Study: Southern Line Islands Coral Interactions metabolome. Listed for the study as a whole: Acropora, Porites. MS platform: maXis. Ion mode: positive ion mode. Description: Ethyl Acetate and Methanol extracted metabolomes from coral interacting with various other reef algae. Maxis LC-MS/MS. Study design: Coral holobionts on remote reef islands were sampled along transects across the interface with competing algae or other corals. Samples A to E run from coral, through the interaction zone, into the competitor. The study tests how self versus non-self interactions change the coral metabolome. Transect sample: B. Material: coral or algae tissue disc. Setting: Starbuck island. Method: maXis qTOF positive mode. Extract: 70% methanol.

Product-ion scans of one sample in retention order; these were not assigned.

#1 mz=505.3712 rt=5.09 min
505.373 : 100, 265.182 : 10, 325.778 : 9, 451.246 : 9, 215.045 : 9, 368.914 : 9, 261.925 : 8, 270.059 : 8, 307.078 : 8, 295.936 : 8, 384.298 : 8, 379.929 : 8, 303.108 : 8, 319.229 : 8, 188.128 : 7, 233.112 : 7, 469.273 : 7, 354.192 : 7.

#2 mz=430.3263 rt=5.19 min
319.268 : 100, 337.278 : 77, 209.147 : 68, 227.153 : 59, 227.192 : 58, 199.163 : 49, 295.227 : 47, 213.180 : 46, 225.182 : 46, 185.148 : 46, 131.092 : 45, 228.163 : 44, 95.093 : 43, 319.235 : 37, 176.022 : 35, 147.123 : 34, 296.686 : 34, 145.111 : 33.

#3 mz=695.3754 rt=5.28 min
695.370 : 100, 265.240 : 30, 413.290 : 28, 584.095 : 28, 436.864 : 25, 491.892 : 25, 605.811 : 24, 415.235 : 23, 557.331 : 23, 533.320 : 23, 133.092 : 22, 335.276 : 22, 291.070 : 22, 459.093 : 22, 664.896 : 22, 205.150 : 20, 530.869 : 20, 288.941 : 18.

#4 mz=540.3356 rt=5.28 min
262.274 : 100, 119.094 : 57, 101.063 : 51, 328.081 : 46, 404.136 : 45, 478.333 : 45, 296.097 : 41, 395.875 : 41, 325.164 : 40, 364.865 : 40, 392.804 : 40, 120.089 : 39, 357.873 : 39, 444.309 : 39, 124.088 : 39, 218.950 : 38, 251.147 : 38, 316.164 : 38.

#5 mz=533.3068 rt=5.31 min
533.311 : 100, 153.003 : 59, 408.964 : 55, 413.120 : 53, 437.896 : 53, 250.194 : 52, 351.178 : 51, 254.146 : 48, 249.251 : 46, 191.140 : 44, 290.035 : 44, 253.097 : 43, 345.137 : 43, 371.265 : 43, 264.288 : 42, 531.295 : 42, 260.265 : 41, 305.149 : 41.

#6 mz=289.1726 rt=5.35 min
183.081 : 100, 201.091 : 54, 237.150 : 35, 154.081 : 33, 131.086 : 32, 232.908 : 30, 196.103 : 28, 196.960 : 27, 123.972 : 26, 134.984 : 26, 188.907 : 26, 219.109 : 26, 225.915 : 26, 195.104 : 25, 231.207 : 25, 151.106 : 24, 207.136 : 24, 228.133 : 24.

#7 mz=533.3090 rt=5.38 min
533.305 : 100, 290.174 : 29, 463.316 : 28, 295.173 : 26, 137.073 : 25, 511.755 : 25, 404.732 : 24, 471.972 : 24, 309.160 : 24, 370.169 : 24, 373.081 : 24, 250.181 : 23, 151.042 : 22, 132.111 : 22, 264.268 : 21, 344.128 : 21, 445.867 : 21, 453.078 : 21.

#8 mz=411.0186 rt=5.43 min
409.011 : 100, 411.015 : 90, 353.939 : 38, 351.947 : 14, 354.934 : 14, 355.937 : 14, 302.997 : 14, 364.082 : 14, 196.979 : 14, 390.956 : 14, 292.930 : 13, 149.072 : 12, 310.921 : 12, 137.092 : 12, 315.181 : 12, 137.108 : 12, 147.033 : 12, 185.074 : 11.

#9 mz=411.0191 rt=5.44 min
411.019 : 100, 409.019 : 39, 353.945 : 26, 351.946 : 8, 355.939 : 7, 354.938 : 3, 156.051 : 2, 342.012 : 2, 352.940 : 2, 183.092 : 2, 195.115 : 2, 298.926 : 2, 283.701 : 2, 320.083 : 2, 324.299 : 2, 131.077 : 2, 185.134 : 2, 245.772 : 2.

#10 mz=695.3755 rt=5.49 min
695.370 : 100, 107.976 : 40, 453.888 : 40, 463.338 : 39, 484.920 : 39, 327.119 : 37, 590.840 : 36, 253.179 : 35, 272.140 : 34, 337.185 : 33, 301.180 : 32, 261.232 : 31, 438.225 : 31, 425.063 : 30, 611.335 : 30, 676.122 : 30, 313.156 : 29, 333.217 : 29.

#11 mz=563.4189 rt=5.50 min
561.400 : 100, 563.413 : 54, 283.040 : 49, 416.875 : 38, 470.853 : 31, 453.294 : 30, 308.999 : 29, 424.936 : 28, 356.181 : 26, 561.337 : 24, 265.023 : 24, 554.365 : 23, 446.893 : 21, 543.337 : 21, 324.195 : 20, 448.898 : 20, 286.332 : 20, 315.032 : 19.

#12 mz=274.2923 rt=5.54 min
131.007 : 100, 198.945 : 52, 151.020 : 46, 234.923 : 42, 201.096 : 41, 216.953 : 41, 180.960 : 40, 117.077 : 39, 186.116 : 39, 248.959 : 38, 150.988 : 37, 191.189 : 37, 143.013 : 36, 158.034 : 36, 234.971 : 36, 123.087 : 35, 98.068 : 33, 221.132 : 33.
